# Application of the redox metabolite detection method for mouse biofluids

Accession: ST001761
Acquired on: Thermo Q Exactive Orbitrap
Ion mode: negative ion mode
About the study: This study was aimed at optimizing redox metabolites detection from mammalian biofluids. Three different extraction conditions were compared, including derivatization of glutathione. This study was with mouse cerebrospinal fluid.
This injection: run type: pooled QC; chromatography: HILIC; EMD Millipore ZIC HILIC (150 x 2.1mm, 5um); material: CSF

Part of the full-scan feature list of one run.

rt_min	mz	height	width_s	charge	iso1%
12.83	229.961	7.1e4	36	-	-
12.87	89.026	3.0e5	9	-	-
12.87	90.972	2.0e5	22	-	-
12.87	156.944	1.8e5	22	-	-
12.87	328.882	6.0e4	114	-	-
12.87	173.959	4.3e4	50	-	-
12.87	143.000	3.7e4	44	-	-
12.90	137.037	5.6e4	57	-	-
12.94	128.998	1.6e5	39	-	-
12.94	129.093	1.6e5	22	1	8
12.94	187.967	1.3e5	20	-	-
12.94	351.059	1.1e5	4	-	-
12.94	143.977	5.4e4	22	-	-
12.94	349.044	4.6e4	15	-	-
12.94	184.969	4.4e4	79	-	-
12.98	189.005	3.6e5	18	1	7
12.98	347.028	5.8e4	20	-	-
13.01	162.961	1.2e5	46	-	-
13.01	172.972	4.5e4	57	-	-
13.09	115.004	6.0e5	9	-	-
13.09	135.971	5.5e5	15	-	-
13.09	115.077	3.9e5	9	-	-
13.09	570.999	3.1e5	3	-	-
13.09	351.058	3.0e5	4	-	-
13.09	169.992	2.8e5	9	-	-
13.09	165.021	2.7e5	108	-	-
13.09	128.036	2.3e5	9	-	-
13.09	152.989	2.1e5	9	-	-
13.09	426.938	2.1e5	4	-	-
13.09	76.970	2.0e5	13	-	-
13.09	101.061	1.9e5	24	-	-
13.09	138.020	1.2e5	20	-	-
13.09	260.993	1.2e5	4	-	-
13.09	93.035	1.1e5	81	-	-
13.09	416.948	1.1e5	4	-	-
13.09	364.992	1.0e5	4	-	-
13.09	367.052	8.3e4	4	-	-
13.09	373.039	8.2e4	3	-	-
13.09	278.999	7.8e4	6	-	-
13.09	350.976	6.9e4	5	-	-
